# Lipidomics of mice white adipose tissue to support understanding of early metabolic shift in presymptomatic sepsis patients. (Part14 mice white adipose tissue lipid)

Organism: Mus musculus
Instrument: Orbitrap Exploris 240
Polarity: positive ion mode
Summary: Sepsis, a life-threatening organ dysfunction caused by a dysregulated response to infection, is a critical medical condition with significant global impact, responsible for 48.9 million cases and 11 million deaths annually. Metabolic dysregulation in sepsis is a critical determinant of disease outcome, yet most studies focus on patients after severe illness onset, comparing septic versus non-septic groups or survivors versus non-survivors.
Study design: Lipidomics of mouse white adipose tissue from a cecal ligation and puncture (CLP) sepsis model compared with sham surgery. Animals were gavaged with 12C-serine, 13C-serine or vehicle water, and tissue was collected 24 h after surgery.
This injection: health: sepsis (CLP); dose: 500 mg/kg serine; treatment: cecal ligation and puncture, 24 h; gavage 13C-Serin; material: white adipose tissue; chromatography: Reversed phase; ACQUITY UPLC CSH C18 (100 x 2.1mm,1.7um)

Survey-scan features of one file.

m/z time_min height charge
852.231 7.93 7.5e5 1
566.457 7.93 5.9e5 1
820.584 7.93 4.5e5 1
743.533 7.93 2.5e5 -
826.491 7.93 2.5e5 1
869.540 7.93 2.0e5 -
834.600 7.94 1.8e6 1
822.540 7.94 5.3e5 1
810.524 7.94 3.7e5 1
912.198 7.94 2.7e5 1
606.511 7.94 2.6e5 -
545.456 7.94 2.3e5 -
537.507 7.94 1.9e5 -
371.240 7.95 3.2e5 -
585.449 7.96 2.0e6 1
601.423 7.96 1.8e6 1
868.539 7.96 5.2e5 -
622.541 7.96 4.6e5 1
1014.823 7.96 4.5e5 1
936.523 7.96 1.8e5 -
762.503 7.97 3.3e5 1
572.436 8.03 1.9e5 -
760.201 8.04 2.5e5 -
794.600 8.05 3.2e5 -
717.525 8.05 3.0e5 -
720.554 8.06 1.7e6 1
860.616 8.06 3.1e5 -
282.905 8.06 2.8e5 -
533.280 8.06 2.0e5 -
388.254 8.07 3.0e5 -
748.530 8.07 1.9e5 -
940.285 8.08 9.2e5 1
939.287 8.08 6.8e5 -
308.026 8.08 4.4e5 -
463.131 8.08 1.8e5 -
792.591 8.09 1.6e6 1
890.233 8.09 1.4e6 -
371.101 8.09 8.0e5 1
854.248 8.09 6.1e5 -
285.010 8.09 5.1e5 -
